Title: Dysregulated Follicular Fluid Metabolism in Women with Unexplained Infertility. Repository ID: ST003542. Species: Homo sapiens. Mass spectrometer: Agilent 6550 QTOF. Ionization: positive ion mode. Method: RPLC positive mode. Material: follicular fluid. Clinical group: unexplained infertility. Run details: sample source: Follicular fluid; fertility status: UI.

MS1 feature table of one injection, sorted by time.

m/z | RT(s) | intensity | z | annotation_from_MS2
384.7701 | 383 | 1.2e4 | 2 |
274.2724 | 389 | 7.1e4 | 1 | C16H36NO2+
289.2144 | 389 | 6.0e4 | 1 | C19H29O2+
460.2673 | 392 | 3.3e5 | 1 |
415.2094 | 392 | 1.4e5 | 1 |
119.0854 | 392 | 4.5e4 | 1 |
342.2624 | 392 | 3.9e4 | 1 |
207.1731 | 392 | 2.5e4 | 1 |
446.2510 | 392 | 1.4e4 | 1 |
235.1679 | 397 | 4.6e4 | 1 | C15H23O2+
566.4240 | 397 | 2.3e4 | 1 |
588.4052 | 397 | 1.0e4 | - |
286.1428 | 400 | 7.4e5 | 1 | Piperine, C17H19NO3 [M+H]+
360.3084 | 400 | 6.1e4 | 1 |
201.0535 | 400 | 2.5e4 | 1 | C12H9O3+
115.0538 | 400 | 2.3e4 | 1 |
337.2329 | 400 | 1.8e4 | 1 |
387.1895 | 405 | 2.5e4 | 1 |
564.3555 | 405 | 1.4e4 | - |
123.0796 | 405 | 1.3e4 | 1 |
547.3291 | 405 | 1.3e4 | - |
287.1992 | 405 | 1.1e4 | - |
249.1836 | 407 | 3.6e4 | 1 | C16H25O2+
329.2098 | 407 | 2.6e4 | 1 | C21H29O3+
343.2929 | 407 | 1.7e4 | - |
240.2306 | 407 | 1.1e4 | 1 |
209.1889 | 412 | 1.3e4 | 1 |
191.1785 | 415 | 6.7e4 | 1 | C14H23+
135.1162 | 415 | 3.5e4 | 1 | C10H15+
272.2568 | 415 | 2.3e4 | 1 |
149.1313 | 415 | 9.4e3 | 1 |
404.3352 | 419 | 2.5e5 | 1 |
376.3027 | 419 | 8.7e4 | 1 |
341.2667 | 419 | 3.1e4 | - |
288.2882 | 419 | 2.4e4 | 1 |
151.0963 | 419 | 2.1e4 | 1 |
390.3188 | 419 | 1.7e4 | 1 |
448.3430 | 419 | 1.1e4 | 1 |
133.0849 | 419 | 8.2e3 | - |
121.1007 | 419 | 8.2e3 | - |
381.2593 | 423 | 1.4e5 | 1 |
368.2774 | 423 | 5.4e4 | 1 |
253.2144 | 423 | 1.5e4 | 1 |
344.2776 | 426 | 3.4e4 | 1 |
299.2353 | 426 | 1.3e4 | 1 |
111.0438 | 431 | 1.0e5 | - |
317.2423 | 431 | 5.1e4 | 1 |
315.2306 | 435 | 1.5e6 | 1 |
149.0229 | 435 | 4.7e5 | 1 | C8H5O3+
279.1577 | 435 | 2.1e5 | 1 |
609.2777 | 435 | 1.6e5 | 1 | C33H41N2O9+
360.2880 | 435 | 5.3e4 | 1 |
121.0281 | 435 | 4.9e4 | 1 |
297.2202 | 435 | 1.7e4 | 1 |
579.2888 | 435 | 1.3e4 | 1 |
337.2121 | 435 | 1.1e4 | - |
109.0646 | 435 | 7.9e3 | - |
324.2153 | 438 | 2.1e5 | 1 | C18H30NO4+
301.1395 | 438 | 1.5e5 | 1 |
205.0848 | 438 | 8.6e4 | 1 | C12H13O3+
163.0378 | 438 | 1.3e4 | 1 |
312.1575 | 451 | 4.0e4 | 1 | C19H22NO3+
512.3310 | 454 | 8.4e3 | 1 |
235.2039 | 460 | 1.1e4 | 1 |
494.3804 | 460 | 9.0e3 | - |
370.2929 | 468 | 9.1e4 | 1 |
257.1884 | 468 | 1.1e4 | 1 | C18H25O+
394.2925 | 472 | 2.1e4 | 1 |
371.3231 | 472 | 1.4e4 | - |
302.3035 | 477 | 1.3e4 | 1 |
268.2616 | 477 | 8.8e3 | 1 |
255.2097 | 480 | 1.1e4 | 1 |
271.2042 | 485 | 4.3e4 | 1 | C19H27O+
279.2300 | 485 | 1.2e4 | 1 |
295.2246 | 488 | 1.5e4 | 1 |
243.1732 | 488 | 1.2e4 | 1 |
277.2145 | 488 | 1.0e4 | 1 |
340.2824 | 488 | 7.9e3 | - |
468.3060 | 495 | 1.0e5 | 1 | LPC 14:0, C22H46NO7P [M+H]+
396.3080 | 495 | 2.3e4 | - |
127.0991 | 495 | 8.6e3 | - |
303.2301 | 495 | 8.2e3 | 1 |
372.3088 | 498 | 2.8e4 | 1 |
316.3190 | 498 | 9.4e3 | 1 |
397.3089 | 503 | 1.5e4 | - |
460.3754 | 503 | 1.1e4 | 1 |
478.3854 | 512 | 1.6e4 | 1 |
415.3179 | 512 | 1.1e4 | - | C27H43O3+
476.3701 | 512 | 1.1e4 | 1 |
344.3130 | 512 | 1.0e4 | 1 |
512.3313 | 512 | 9.9e3 | 1 |
494.3218 | 515 | 2.4e5 | 1 |
431.3126 | 515 | 2.1e4 | 1 |
478.2902 | 515 | 1.8e4 | 1 |
422.3228 | 515 | 1.5e4 | 1 |
726.2345 | 515 | 1.4e4 | 1 |
443.2764 | 515 | 1.1e4 | 1 |
413.3024 | 515 | 9.7e3 | - |
609.2241 | 515 | 9.4e3 | 1 |
516.3073 | 515 | 8.7e3 | 1 |
482.3213 | 519 | 7.3e4 | 1 |
398.3237 | 519 | 5.1e4 | 1 |
502.2903 | 519 | 1.2e4 | 1 |
600.2760 | 519 | 1.1e4 | 1 |
702.2335 | 519 | 1.1e4 | 1 |
228.2308 | 519 | 1.0e4 | 1 |
585.2241 | 519 | 8.0e3 | 1 |
399.3522 | 519 | 7.7e3 | - |
520.3374 | 522 | 4.2e6 | 1 | LPC 18:2, C26H50NO7P [M+H]+
542.3189 | 522 | 1.6e5 | 1 |
502.3247 | 522 | 1.8e4 | 1 |
454.2899 | 522 | 1.6e4 | 1 |
544.3373 | 527 | 1.2e6 | 1 |
566.3180 | 527 | 4.0e4 | 1 |
344.2106 | 527 | 1.2e4 | - |
527.3102 | 527 | 1.2e4 | 2 |
508.3350 | 527 | 1.2e4 | - |
766.9852 | 527 | 7.9e3 | 2 |
568.3366 | 530 | 2.0e5 | 1 | LPC 22:6, C30H50NO7P [M+H]+
184.0721 | 530 | 7.7e4 | 1 | C5H15NO4P+
774.9745 | 530 | 1.4e4 | 2 |
786.9741 | 530 | 8.8e3 | 2 |
754.9855 | 530 | 8.4e3 | 2 |
424.3392 | 535 | 5.9e4 | 1 |
269.2247 | 535 | 1.1e4 | 1 |
496.3399 | 538 | 1.2e7 | 1 | LPC 16:0, C24H50NO7P [M+H]+
991.6690 | 538 | 8.2e5 | 1 |
762.9748 | 538 | 2.9e4 | 2 |
999.6528 | 538 | 1.4e4 | - |
540.3434 | 538 | 1.3e4 | 1 |
267.6454 | 538 | 1.1e4 | - |
480.3060 | 538 | 1.0e4 | 1 |
478.3262 | 542 | 1.1e5 | 1 | C24H49NO6P+
104.1065 | 542 | 5.9e4 | 1 |
775.9800 | 542 | 1.2e4 | 2 |
515.3100 | 545 | 3.2e4 | 2 |
534.2918 | 545 | 2.4e4 | 1 |
518.3195 | 549 | 7.4e5 | 1 | LPC 16:0, C24H50NO7P [M+Na]+
459.2450 | 549 | 2.3e4 | - |
263.2352 | 549 | 1.7e4 | 1 | C18H31O+
536.3489 | 549 | 9.4e3 | 1 |
245.2248 | 549 | 7.7e3 | - |
522.3527 | 554 | 2.7e6 | 1 | LPC 18:1, C26H52NO7P [M+H]+
400.3391 | 554 | 6.6e4 | 1 |
570.3505 | 554 | 6.4e4 | 1 |
576.2759 | 554 | 2.4e4 | 1 |
528.3177 | 554 | 1.4e4 | 2 |
313.2712 | 554 | 1.0e4 | 1 |
349.2717 | 554 | 8.9e3 | 1 |
480.3421 | 556 | 1.8e5 | 1 | C24H50NO6P [M+H]+
305.2454 | 556 | 4.6e4 | 1 | C20H33O2+
504.3396 | 556 | 2.2e4 | 1 |
304.2986 | 556 | 1.5e4 | 1 |
570.2591 | 556 | 1.4e4 | 1 |
482.3577 | 560 | 2.1e5 | 1 | C24H53NO6P+
510.3533 | 560 | 1.6e5 | 1 |
426.3552 | 560 | 1.1e5 | 1 |
329.2449 | 560 | 3.1e4 | 1 | C22H33O2+
250.0846 | 560 | 1.2e4 | 1 |
532.3346 | 560 | 1.0e4 | 1 |
572.3662 | 564 | 3.2e4 | 1 |
482.3214 | 564 | 2.9e4 | 1 |
407.2666 | 564 | 1.8e4 | 1 |
351.2271 | 564 | 1.4e4 | 1 |
530.3505 | 564 | 1.3e4 | 1 |
301.1387 | 564 | 1.3e4 | 1 |
232.0739 | 564 | 1.1e4 | 1 |
379.2790 | 564 | 9.4e3 | 1 |
346.2717 | 564 | 8.8e3 | - |
256.2620 | 567 | 2.4e5 | 1 |
508.3736 | 567 | 1.9e5 | 1 |
548.3652 | 567 | 7.6e4 | 1 |
609.2764 | 567 | 1.9e4 | 1 | C33H41N2O9+
307.2607 | 567 | 1.9e4 | 1 |
265.2509 | 567 | 1.6e4 | 1 |
283.2622 | 567 | 1.3e4 | 1 |
379.2478 | 567 | 8.8e3 | 1 |
331.2610 | 571 | 3.2e4 | 1 |
353.2438 | 571 | 1.3e4 | 1 |
413.3024 | 571 | 1.3e4 | 1 |
546.3511 | 578 | 5.3e5 | 1 |
506.3573 | 578 | 5.0e4 | 1 |
397.3075 | 578 | 3.3e4 | 1 |
562.3229 | 578 | 1.6e4 | 1 |
598.2902 | 578 | 1.4e4 | 1 |
564.3794 | 578 | 8.4e3 | 1 |
524.3699 | 582 | 8.7e6 | 1 | LPC 18:0, C26H54NO7P [M+H]+
604.3070 | 582 | 3.1e4 | 1 |
270.2775 | 582 | 2.5e4 | 1 |
543.3398 | 582 | 1.6e4 | 2 |
355.2585 | 582 | 1.5e4 | - |
487.2764 | 582 | 1.5e4 | 1 |
270.3130 | 582 | 9.9e3 | - |
333.2768 | 586 | 1.1e5 | 1 |
310.3085 | 586 | 8.8e4 | 1 |
550.3799 | 586 | 8.2e4 | 1 |
358.2254 | 586 | 3.8e4 | 1 |
428.3698 | 586 | 2.0e4 | - |
268.2981 | 586 | 1.7e4 | 1 |
350.3032 | 586 | 1.2e4 | 1 |
